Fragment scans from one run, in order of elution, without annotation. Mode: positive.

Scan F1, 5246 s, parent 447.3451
83.0752   2.0 / 85.0509   26.6 / 99.0411   22.6 / 141.0210   82.7 /
148.9739   9.2 / 167.0817   1.9 / 287.3588   2.0 / 289.1025   100.0 /
307.2204   38.1 / 359.3633   1.5 / 387.3334   3.1 / 389.3052   2.2 /
429.4108   8.5 / 431.1373   7.2

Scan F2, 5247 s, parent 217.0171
59.0823   10.1 / 111.0322   2.4 / 114.0351   6.6 / 115.0955   6.2 /
155.0064   44.1 / 157.1334   100.0 / 158.0740   4.6 / 159.0928   3.7 /
173.0345   41.7 / 174.0663   7.3 / 175.1088   10.0 / 176.0583   4.6 /
199.0107   54.9 / 200.0901   4.6

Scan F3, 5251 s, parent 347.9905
186.9728   10.9 / 247.1183   7.5 / 261.2752   11.9 / 267.0431   28.9 /
289.1457   28.7 / 291.2108   20.7 / 303.1748   13.3 / 305.2309   8.3 /
307.1428   14.8 / 313.1582   6.4 / 330.3867   6.7 / 331.2543   100.0 /
332.2444   13.1 / 340.1603   12.7

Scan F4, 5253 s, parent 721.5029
184.0729   100.0 / 200.9166   6.3 / 216.1918   6.6 / 340.7416   6.7 /
359.1733   7.4 / 374.7141   6.9 / 400.9988   23.1 / 407.0560   6.5 /
484.3737   6.6 / 495.2419   7.0 / 495.5479   6.6 / 603.2606   6.5 /
605.3754   6.9 / 699.4379   7.2

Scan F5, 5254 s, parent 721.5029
183.9694   30.3 / 575.6244   13.3 / 597.5635   13.6 / 623.0546   14.2 /
633.6343   13.4 / 636.3348   43.3 / 637.3838   28.4 / 639.2653   40.2 /
660.7141   14.6 / 661.5245   66.7 / 663.6312   55.6 / 702.8684   32.6 /
703.7412   100.0 / 704.7459   37.2

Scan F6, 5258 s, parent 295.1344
123.0658   8.5 / 155.0388   5.3 / 177.0760   5.5 / 179.0890   15.1 /
207.1277   9.9 / 221.1068   6.8 / 235.0866   24.6 / 237.1250   29.8 /
239.1101   6.0 / 253.0547   5.2 / 259.2116   10.6 / 267.2362   7.6 /
277.1715   100.0 / 278.2402   13.7

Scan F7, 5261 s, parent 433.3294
98.9839   92.9 / 104.9920   47.7 / 144.9536   4.6 / 149.0233   35.2 /
168.9909   4.6 / 173.8594   3.7 / 186.9950   100.0 / 208.9525   29.7 /
210.9502   37.1 / 239.0004   28.1 / 242.1779   4.1 / 268.9976   15.5 /
320.9203   5.1 / 415.3755   5.0

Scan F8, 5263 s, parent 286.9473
104.9220   100.0 / 155.1243   3.2 / 161.0069   3.0 / 177.0881   4.1 /
205.0239   14.0 / 213.2389   6.6 / 215.2184   3.8 / 227.0878   12.2 /
229.0070   10.8 / 241.2113   9.9 / 244.2186   8.5 / 245.1423   7.7 /
269.1727   25.8 / 270.1190   16.3

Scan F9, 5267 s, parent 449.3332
141.1107   26.4 / 142.1297   14.9 / 289.3125   19.6 / 290.2661   20.3 /
291.1706   39.0 / 309.2365   11.9 / 367.1505   20.5 / 389.2522   47.5 /
391.1474   28.1 / 405.4262   13.7 / 430.7132   17.7 / 431.3969   100.0 /
432.4128   26.9 / 433.1594   12.7

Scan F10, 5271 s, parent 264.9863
221.9922   8.5 / 222.9763   100.0 / 223.9778   33.3 / 224.9783   5.2 /
241.9864   1.8 / 247.2415   1.8 / 247.9711   2.5 / 251.9826   1.1 /
264.9864   80.2

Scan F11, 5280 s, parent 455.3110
315.1632   3.3 / 325.1603   2.7 / 329.3163   2.1 / 359.0492   3.8 /
367.1963   3.0 / 369.9769   2.3 / 371.0771   3.7 / 373.0988   6.7 /
381.1970   2.6 / 395.1951   9.7 / 397.2264   3.7 / 437.2089   13.9 /
438.4024   3.4 / 455.3044   100.0

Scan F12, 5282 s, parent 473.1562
103.0750   14.1 / 104.9919   12.8 / 144.0443   3.6 / 190.0221   3.7 /
195.0356   76.6 / 195.1006   5.1 / 211.0945   5.3 / 237.0824   53.2 /
296.9430   10.6 / 361.1564   38.9 / 392.7487   4.0 / 417.2179   100.0 /
465.0543   4.2 / 469.7752   3.6

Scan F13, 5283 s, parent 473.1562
195.0063   12.3 / 237.0567   100.0 / 385.3150   5.7 / 388.1285   4.9 /
389.2859   4.4 / 391.0870   10.6 / 413.3038   12.5 / 414.3032   4.3 /
415.2929   12.3 / 417.2871   82.4 / 437.1445   4.3 / 454.4218   10.8 /
455.3978   33.4 / 456.4089   7.3

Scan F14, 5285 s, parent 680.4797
535.5145   13.7 / 594.0169   12.9 / 595.3813   43.0 / 598.4114   12.5 /
599.2391   22.9 / 620.5547   47.4 / 621.4355   32.9 / 622.7218   51.0 /
623.6874   16.6 / 624.5869   36.6 / 644.6387   16.9 / 662.0339   22.4 /
662.6811   100.0 / 663.6164   93.7

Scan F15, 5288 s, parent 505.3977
417.3333   8.8 / 420.1778   12.3 / 421.0927   13.7 / 423.1237   27.9 /
445.3278   47.7 / 446.4052   12.0 / 447.4043   23.3 / 459.3175   7.7 /
461.3543   13.3 / 463.4060   8.9 / 469.5402   9.3 / 487.4490   100.0 /
488.3543   34.8 / 497.0341   27.4

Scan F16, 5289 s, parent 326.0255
98.9839   12.2 / 153.0697   2.5 / 163.0344   4.1 / 174.9919   2.9 /
197.0783   2.6 / 216.9886   2.6 / 223.9944   27.2 / 224.9788   58.2 /
233.0361   3.8 / 249.9738   12.1 / 266.0054   10.8 / 266.9864   100.0 /
267.0106   20.9 / 267.9928   6.7

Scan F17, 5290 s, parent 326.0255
133.0360   5.1 / 183.0786   5.3 / 197.0797   11.8 / 239.2395   6.4 /
245.0675   10.9 / 250.9882   29.6 / 253.1660   7.1 / 266.0973   4.7 /
267.0342   100.0 / 268.0858   4.9 / 285.2151   8.3 / 308.3507   6.3 /
309.2582   25.3 / 310.3430   10.4

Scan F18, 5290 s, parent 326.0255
222.9937   3.3 / 223.9781   6.9 / 224.9788   33.6 / 248.9733   1.8 /
265.0052   2.5 / 266.0058   42.3 / 266.9892   100.0 / 267.1159   1.0

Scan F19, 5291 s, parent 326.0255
193.1323   5.2 / 237.2006   4.7 / 240.9952   4.5 / 244.0335   5.0 /
265.0974   9.9 / 265.9673   100.0 / 267.0999   34.6 / 283.1930   4.7 /
284.2060   4.6 / 289.3026   7.8 / 291.2790   5.1 / 307.2304   22.6 /
308.2192   44.7 / 309.2457   13.4

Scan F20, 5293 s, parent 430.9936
98.9838   100.0 / 104.9920   75.0 / 184.9854   5.5 / 207.9598   4.3 /
208.9528   41.5 / 210.9501   17.2 / 311.2939   90.6 / 312.2984   14.5 /
320.9176   4.3 / 341.0182   5.0 / 342.0184   7.8 / 343.0157   14.5 /
360.0271   4.8 / 361.0260   11.3

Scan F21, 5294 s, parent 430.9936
104.9668   15.6 / 237.0401   23.2 / 311.2520   100.0 / 312.3665   21.2 /
318.9492   33.3 / 320.8797   72.3 / 341.1383   11.0 / 343.0570   42.0 /
348.9543   54.7 / 371.1076   41.0 / 373.1367   18.8 / 395.3544   13.9 /
412.3324   25.3 / 413.2527   67.7

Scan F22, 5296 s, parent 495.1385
217.0180   1.2 / 259.0645   100.0 / 383.1398   8.7 / 439.2026   35.5

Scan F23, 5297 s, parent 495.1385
259.0698   100.0 / 383.2744   4.7 / 407.4441   2.9 / 413.3348   7.1 /
421.2009   3.0 / 434.5337   1.7 / 435.3776   9.3 / 437.3459   3.4 /
439.2458   88.8 / 453.4667   1.6 / 459.4818   2.1 / 476.4773   8.5 /
477.5181   21.6 / 478.4501   3.3

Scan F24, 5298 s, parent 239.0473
116.9677   60.3 / 117.9710   25.8 / 134.9785   3.6 / 138.0002   40.9 /
138.9841   3.4 / 162.0001   21.6 / 179.0267   49.2 / 180.9946   26.0 /
182.1538   10.6 / 195.0358   45.2 / 196.0392   100.0 / 196.1690   3.5 /
197.0405   59.3 / 222.1850   5.2

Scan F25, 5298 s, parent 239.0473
124.0872   4.2 / 132.9653   7.2 / 178.0636   5.4 / 178.9905   95.5 /
180.1455   3.4 / 180.9962   5.5 / 182.1194   12.9 / 193.1012   5.2 /
195.0101   38.7 / 195.9994   100.0 / 196.9919   56.1 / 220.1266   3.7 /
221.1379   48.3 / 222.1172   10.4

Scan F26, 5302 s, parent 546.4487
447.3942   18.1 / 461.1586   14.0 / 462.1754   7.7 / 464.1089   8.3 /
465.1428   12.4 / 485.6566   7.1 / 486.3477   26.3 / 487.3474   12.3 /
488.3517   15.2 / 489.3684   7.1 / 502.3086   7.8 / 503.5285   6.5 /
528.6127   53.0 / 529.4883   100.0

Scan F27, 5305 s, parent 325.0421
180.9481   8.2 / 237.0872   8.1 / 243.0287   7.8 / 263.1892   10.9 /
264.2823   10.1 / 264.9821   100.0 / 265.9486   19.6 / 266.9694   21.3 /
279.2419   11.0 / 283.2033   9.5 / 289.2030   8.5 / 306.2415   20.6 /
307.1749   85.9 / 308.2082   8.1

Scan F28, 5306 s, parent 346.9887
101.9608   15.0 / 104.9920   100.0 / 122.9181   18.2 / 123.0797   35.5 /
140.1722   17.0 / 151.1180   15.4 / 163.7995   19.8 / 207.2618   17.7 /
246.1143   18.0 / 259.1706   16.2 / 286.9785   37.5

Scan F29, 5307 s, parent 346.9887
151.0557   7.7 / 187.0400   13.0 / 259.2296   9.2 / 261.2107   6.8 /
265.0672   18.7 / 287.1646   37.5 / 289.1798   23.5 / 291.2451   9.0 /
301.2022   7.6 / 311.2329   8.7 / 317.1902   8.0 / 319.1661   12.9 /
329.1732   100.0 / 329.9605   12.7

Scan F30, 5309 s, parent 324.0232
179.1079   10.9 / 180.0633   11.5 / 239.0404   20.7 / 249.1609   7.5 /
250.2210   7.2 / 264.0785   58.1 / 265.1291   47.7 / 266.1720   24.5 /
267.1312   9.0 / 282.2018   8.3 / 287.1526   7.8 / 305.2578   63.7 /
306.2943   100.0 / 307.2521   28.0

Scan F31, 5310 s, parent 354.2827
103.0029   100.0 / 175.0975   55.2 / 222.2130   2.6 / 266.1836   3.4 /
267.0732   7.8 / 269.0501   5.9 / 272.0413   3.6 / 294.1520   6.1 /
295.0809   3.1 / 296.2380   3.9 / 312.2054   2.9 / 318.3680   4.0 /
336.3086   28.0 / 337.3082   33.8

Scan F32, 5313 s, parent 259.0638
147.1024   8.9 / 156.9061   40.8 / 173.9432   10.0 / 177.0140   11.1 /
185.0949   12.2 / 199.1959   11.7 / 213.2384   9.7 / 215.1486   9.5 /
216.1924   8.0 / 217.0131   100.0 / 218.0543   10.3 / 231.2190   12.1 /
240.2546   12.7 / 241.1943   62.6

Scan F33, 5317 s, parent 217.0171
115.0817   9.3 / 128.9529   7.6 / 146.9717   4.1 / 154.9939   48.8 /
156.9909   100.0 / 158.0346   8.8 / 171.1054   8.0 / 172.9945   46.3 /
174.1029   5.1 / 175.0135   13.7 / 176.0022   7.0 / 198.0067   5.8 /
199.0513   65.7 / 200.0198   4.5

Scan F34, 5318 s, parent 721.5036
184.0685   19.4 / 597.6774   24.2 / 636.1954   27.8 / 636.9556   29.9 /
639.3340   30.1 / 640.1551   17.6 / 647.5719   15.9 / 661.4167   65.2 /
662.2894   15.2 / 663.4626   38.2 / 685.5698   14.3 / 702.6347   32.2 /
703.6965   100.0 / 704.7318   17.6

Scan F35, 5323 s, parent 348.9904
167.0556   7.1 / 186.9913   6.7 / 193.1757   6.9 / 261.1701   13.5 /
267.0377   24.3 / 289.1514   43.0 / 290.2104   7.1 / 291.1777   16.8 /
304.2987   7.2 / 305.3135   11.3 / 307.3064   10.5 / 313.3024   9.6 /
331.2766   100.0 / 332.3340   9.7

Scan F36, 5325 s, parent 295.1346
123.0770   7.1 / 177.0848   6.4 / 178.9547   13.4 / 207.0691   8.9 /
217.1743   5.7 / 221.1559   9.1 / 235.0748   32.6 / 237.0630   39.5 /
249.2572   9.7 / 253.1480   8.8 / 259.2188   12.5 / 267.1220   6.8 /
277.1210   100.0 / 278.0908   14.1

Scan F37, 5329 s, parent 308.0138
178.0108   14.9 / 194.1354   10.7 / 223.0327   14.7 / 247.2334   12.4 /
248.1858   29.4 / 249.1490   15.2 / 250.3086   26.8 / 251.1935   13.5 /
265.1540   11.6 / 266.2450   19.8 / 267.0047   56.3 / 289.2034   29.1 /
290.2086   100.0 / 291.1741   26.1

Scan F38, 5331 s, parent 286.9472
104.9919   100.0 / 162.9736   1.2 / 177.0671   8.8 / 204.9551   3.5 /
205.0437   4.5 / 213.1092   1.1 / 227.0334   1.1

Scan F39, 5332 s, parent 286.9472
104.9369   100.0 / 155.0050   5.4 / 177.0889   4.9 / 205.0335   24.2 /
225.0122   5.3 / 226.2446   6.4 / 227.0393   20.1 / 229.0493   15.1 /
241.2575   5.9 / 244.2972   6.2 / 245.2785   10.8 / 268.1757   19.2 /
269.1761   45.8 / 270.2481   9.6

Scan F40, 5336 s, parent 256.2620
112.0083   11.2 / 137.0461   7.9 / 175.0275   7.2 / 193.1748   10.9 /
196.0063   48.0 / 196.9625   13.2 / 198.0926   9.7 / 210.1654   9.7 /
212.2396   9.1 / 213.1765   11.6 / 214.1701   20.3 / 220.2484   20.5 /
238.0974   100.0 / 239.0715   72.2

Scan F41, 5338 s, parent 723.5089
599.5671   100.0 / 600.6226   24.2 / 625.5728   31.8 / 638.2258   28.0 /
639.2036   17.8 / 641.0429   28.9 / 663.3983   82.6 / 664.4465   38.7 /
665.4149   42.0 / 680.6398   19.9 / 681.6241   34.0 / 687.4880   20.3 /
705.5582   92.7 / 706.6215   64.0

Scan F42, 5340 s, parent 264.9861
221.9924   7.2 / 222.9763   100.0 / 223.9778   33.6 / 224.9787   6.0 /
241.9873   2.0 / 247.2420   1.2 / 247.9710   2.0 / 264.9864   76.6

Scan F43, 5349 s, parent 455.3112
315.1410   3.7 / 323.1992   2.4 / 325.2384   3.2 / 329.2057   3.3 /
367.1340   5.8 / 370.1486   2.3 / 371.1634   5.3 / 373.0936   7.0 /
381.1651   3.7 / 395.1664   8.7 / 397.1614   4.9 / 437.2456   17.3 /
438.2674   4.0 / 455.3105   100.0

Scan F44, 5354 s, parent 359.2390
177.0309   19.6 / 211.0953   14.7 / 213.1158   20.6 / 231.1612   15.2 /
271.0349   26.2 / 275.0421   19.8 / 285.1156   16.5 / 299.0137   55.7 /
301.0698   40.8 / 313.2909   13.3 / 317.0980   27.6 / 331.2178   14.0 /
341.2849   100.0 / 342.1458   19.8

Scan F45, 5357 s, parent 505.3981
417.4114   11.8 / 420.3500   8.7 / 421.1610   15.5 / 423.1613   25.7 /
431.5016   9.4 / 445.1984   34.3 / 446.0947   9.8 / 447.3223   20.4 /
461.4562   8.2 / 463.1288   6.4 / 469.4422   14.3 / 487.4856   100.0 /
488.5353   30.9 / 497.0411   46.6

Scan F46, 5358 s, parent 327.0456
98.9838   14.3 / 153.0694   2.9 / 163.0341   4.3 / 197.0784   2.5 /
216.9891   2.3 / 223.9946   29.2 / 224.9788   54.6 / 233.0363   5.4 /
249.9741   13.0 / 251.0475   2.6 / 266.0055   11.9 / 266.9865   100.0 /
267.0111   19.7 / 267.9931   7.6

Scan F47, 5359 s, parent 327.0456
133.0292   7.0 / 174.9833   7.2 / 197.0262   11.0 / 239.0488   6.4 /
245.0362   11.7 / 250.9534   33.6 / 253.1997   8.7 / 266.9291   100.0 /
269.1254   8.6 / 285.1960   6.2 / 291.2404   6.0 / 308.2641   9.9 /
309.2072   30.3 / 310.1955   5.4

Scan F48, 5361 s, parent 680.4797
595.2297   35.7 / 596.1377   18.2 / 598.3675   15.2 / 606.3542   17.5 /
619.8848   22.3 / 620.5808   31.2 / 621.4306   22.6 / 622.4225   26.4 /
623.3189   26.5 / 624.5055   33.5 / 644.5077   13.8 / 645.5750   15.3 /
662.6016   100.0 / 663.4832   48.5

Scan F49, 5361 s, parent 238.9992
116.9678   55.4 / 117.9711   26.1 / 134.9785   3.1 / 135.9815   1.9 /
138.0004   14.5 / 152.9887   1.8 / 162.0002   7.2 / 179.0268   14.4 /
180.9948   8.9 / 182.1536   4.1 / 195.0359   46.4 / 196.0394   100.0 /
197.0404   16.9 / 239.0000   15.8

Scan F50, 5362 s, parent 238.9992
124.0713   2.0 / 132.9954   2.3 / 164.1544   2.2 / 178.1466   3.7 /
178.9982   42.1 / 181.0074   3.6 / 182.1207   4.7 / 193.1608   2.8 /
194.9859   46.9 / 195.9792   100.0 / 196.9944   26.4 / 220.2549   2.6 /
221.1593   22.7 / 222.1490   3.5

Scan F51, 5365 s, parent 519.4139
369.0677   6.9 / 431.3894   11.3 / 434.1058   16.9 / 435.0911   11.7 /
437.3328   13.1 / 445.3047   18.9 / 459.2704   46.2 / 460.2513   11.7 /
461.3158   28.9 / 475.4491   11.7 / 477.4350   14.3 / 489.3759   9.6 /
501.4668   100.0 / 502.4770   32.6

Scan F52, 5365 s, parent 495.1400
104.9920   1.1 / 217.0190   1.4 / 259.0644   100.0 / 327.0761   1.1 /
383.1404   9.2 / 413.3365   1.3 / 439.2024   35.5

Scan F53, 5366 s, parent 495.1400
259.0368   100.0 / 383.2239   4.5 / 410.2738   2.1 / 413.3146   6.5 /
434.4693   2.8 / 435.2924   11.8 / 437.2690   4.2 / 439.2531   78.5 /
451.1290   2.1 / 453.3121   2.0 / 459.4597   2.6 / 476.3931   10.5 /
477.4105   21.0 / 478.4560   3.4

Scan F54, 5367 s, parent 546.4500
383.3648   6.8 / 447.4418   19.7 / 458.4214   11.2 / 461.1408   24.3 /
464.0956   7.2 / 465.2487   12.7 / 486.3341   22.9 / 487.3041   20.3 /
488.3997   10.9 / 489.3444   11.9 / 503.4778   7.9 / 527.8096   17.1 /
528.5450   52.9 / 529.4617   100.0

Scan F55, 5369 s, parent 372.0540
104.9920   6.4 / 120.9818   2.6 / 138.9927   4.7 / 162.0086   2.4 /
187.8747   1.6 / 195.0364   1.1 / 228.9011   100.0 / 283.2624   6.3 /
297.9861   1.6 / 298.9780   2.1 / 314.0032   2.1 / 315.0104   28.6

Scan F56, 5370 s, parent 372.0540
268.1739   1.5 / 283.3152   4.2 / 287.0356   9.3 / 289.0719   1.4 /
289.9610   7.2 / 290.9842   4.4 / 310.2403   1.7 / 312.2383   3.4 /
314.0076   100.0 / 315.0578   10.7 / 330.2201   2.7 / 354.3194   7.8 /
355.2511   7.7 / 356.1090   22.3

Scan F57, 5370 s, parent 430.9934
98.9838   100.0 / 104.9920   68.9 / 149.0446   5.6 / 208.9531   43.1 /
210.9495   17.5 / 311.2939   80.3 / 312.2975   12.3 / 316.9245   6.5 /
320.9218   4.6 / 341.0181   6.3 / 342.0199   7.7 / 343.0156   19.3 /
345.2341   3.7 / 361.0247   12.6

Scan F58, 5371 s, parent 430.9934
104.9774   23.4 / 237.1149   20.0 / 311.2962   100.0 / 312.3648   41.3 /
318.9237   47.0 / 320.9153   94.8 / 342.0520   14.6 / 343.1063   48.8 /
349.1254   59.7 / 370.2518   12.0 / 371.1107   37.4 / 373.1917   34.4 /
412.3637   25.2 / 413.3564   74.8

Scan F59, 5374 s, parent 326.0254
233.2098   5.3 / 237.2277   7.2 / 244.0080   4.7 / 251.1134   6.2 /
263.2399   6.1 / 264.9597   14.4 / 266.0053   100.0 / 267.0200   24.8 /
268.1395   5.8 / 279.2365   4.7 / 284.2193   5.9 / 307.2809   23.6 /
308.2699   39.6 / 309.2253   11.6

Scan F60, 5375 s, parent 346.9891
137.0411   9.1 / 187.1659   27.3 / 209.1744   11.3 / 259.3011   11.5 /
261.9065   9.2 / 265.0421   41.6 / 285.2252   18.7 / 287.2574   43.7 /
289.1307   15.9 / 301.3366   15.5 / 303.2666   9.6 / 305.1425   22.0 /
329.2311   100.0 / 330.2662   14.1

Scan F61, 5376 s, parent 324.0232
179.0271   1.8 / 222.9763   17.8 / 239.0001   6.1 / 264.0030   43.4 /
264.9868   100.0 / 282.9973   1.0

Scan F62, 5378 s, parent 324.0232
179.1075   9.8 / 180.0761   8.7 / 236.1836   12.7 / 239.0537   17.4 /
263.2165   18.2 / 264.1244   54.7 / 265.0973   59.9 / 266.1452   23.5 /
277.2645   9.7 / 280.1862   8.7 / 282.2277   12.7 / 305.2440   71.2 /
306.2791   100.0 / 307.3095   31.6

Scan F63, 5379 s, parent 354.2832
102.9698   100.0 / 175.0557   54.2 / 265.1806   2.2 / 266.2136   2.5 /
267.0874   9.7 / 269.0696   2.9 / 270.0004   2.3 / 273.0886   2.3 /
294.1144   5.0 / 295.2723   5.7 / 296.1209   8.6 / 318.3635   3.3 /
336.2672   25.9 / 337.2057   36.2

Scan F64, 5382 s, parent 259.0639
149.0322   9.7 / 156.9129   67.7 / 177.1231   17.1 / 187.1177   7.2 /
199.1344   25.5 / 202.2267   7.5 / 211.2229   9.1 / 213.1117   12.1 /
215.1953   13.7 / 216.2274   20.1 / 217.0073   100.0 / 240.2911   32.4 /
241.2527   64.8 / 242.1444   18.7

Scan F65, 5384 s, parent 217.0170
59.0342   4.7 / 111.0518   5.1 / 114.0550   4.8 / 115.0588   6.4 /
154.9615   36.4 / 156.9907   100.0 / 157.8754   5.2 / 161.0616   4.8 /
172.9945   28.4 / 174.0026   4.8 / 175.0970   15.6 / 189.1265   6.3 /
199.0286   60.7 / 199.7939   5.0

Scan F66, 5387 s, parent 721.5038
184.0484   46.6 / 397.3890   25.2 / 636.4041   26.1 / 637.0937   34.4 /
639.4665   40.5 / 660.7078   26.4 / 661.5257   79.9 / 662.5894   47.8 /
663.6255   84.6 / 677.5583   23.5 / 685.8977   31.6 / 702.8892   52.3 /
703.7126   100.0 / 704.6711   58.4

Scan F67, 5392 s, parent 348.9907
181.1560   8.5 / 186.9904   19.3 / 203.1677   10.3 / 251.2639   8.2 /
267.0030   47.0 / 289.1163   39.4 / 290.9865   21.1 / 303.3647   15.2 /
305.1452   8.6 / 307.2615   12.0 / 313.3430   18.6 / 330.2863   16.8 /
331.3660   100.0 / 332.2242   21.6

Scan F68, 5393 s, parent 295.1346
123.1096   7.5 / 159.0054   6.6 / 165.1688   6.4 / 178.9815   11.6 /
193.0791   6.4 / 207.1357   9.1 / 235.1601   27.2 / 237.1179   37.8 /
249.2804   10.8 / 253.1132   11.3 / 259.2562   8.5 / 276.2556   6.8 /
277.1947   100.0 / 278.2805   11.8

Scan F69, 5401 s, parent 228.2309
114.1490   7.4 / 128.0108   100.0 / 144.1545   8.9 / 166.1839   8.4 /
167.9994   57.0 / 169.0672   18.5 / 170.1818   39.7 / 186.2073   39.3 /
187.0184   16.5 / 193.1835   12.9 / 200.1371   8.7 / 210.2498   84.3 /
211.0728   42.5 / 211.9606   8.9

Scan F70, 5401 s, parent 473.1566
103.0748   8.0 / 104.9919   9.5 / 116.9673   6.0 / 150.8913   4.0 /
181.0814   3.6 / 195.0358   68.3 / 195.1018   4.0 / 237.0828   42.6 /
237.1150   4.1 / 296.9419   5.2 / 305.0950   3.7 / 361.1562   27.4 /
417.2186   100.0 / 456.1323   3.7

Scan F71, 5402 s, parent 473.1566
195.1347   6.3 / 237.0706   100.0 / 385.3219   5.3 / 388.1815   5.8 /
389.1643   4.1 / 391.1301   6.9 / 399.2942   5.2 / 412.3792   4.9 /
413.2576   17.3 / 415.3334   15.2 / 417.2706   75.5 / 454.4373   8.0 /
455.3625   26.6 / 456.4500   6.9

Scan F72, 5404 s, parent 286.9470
95.0855   1.2 / 97.0049   1.2 / 98.9839   2.0 / 104.9920   100.0 /
149.8363   1.1 / 160.9755   1.3 / 161.1815   1.2 / 162.9728   1.3 /
165.9073   1.0 / 177.0670   16.1 / 205.0443   3.2 / 213.1111   1.9 /
219.0015   1.2 / 262.2014   1.1

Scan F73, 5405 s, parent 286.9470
104.9016   100.0 / 177.0323   12.3 / 184.0780   4.6 / 199.1019   3.5 /
205.0113   24.0 / 213.1253   6.6 / 227.1199   12.3 / 229.0091   21.4 /
241.2303   3.5 / 244.0369   4.3 / 245.1092   4.6 / 268.1927   9.4 /
269.1144   36.1 / 270.0892   6.0

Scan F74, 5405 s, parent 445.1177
104.9914   8.6 / 147.0654   9.2 / 149.0440   20.3 / 160.1909   6.6 /
181.0835   13.1 / 195.0980   17.7 / 204.0167   7.2 / 253.1407   24.9 /
293.3350   6.9 / 341.0173   100.0 / 359.0272   48.3 / 370.0736   6.8 /
371.2043   18.6 / 392.3388   6.8

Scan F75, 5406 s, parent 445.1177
253.2347   3.5 / 259.0680   3.1 / 311.3290   3.3 / 313.3762   3.9 /
341.1137   8.5 / 359.1368   3.8 / 363.1143   4.7 / 371.3248   5.9 /
385.1228   13.7 / 387.1870   7.3 / 426.7319   4.8 / 427.4084   18.3 /
429.0554   100.0 / 436.9472   17.2

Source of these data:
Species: Homo sapiens
Instrument: LTQ Orbitrap Velos
Time: 0 hours
Method: lipidomics, positive mode
Material: Calu-3 2B4 cells
Treatment: MERS-CoV expressing RFP infection
Title: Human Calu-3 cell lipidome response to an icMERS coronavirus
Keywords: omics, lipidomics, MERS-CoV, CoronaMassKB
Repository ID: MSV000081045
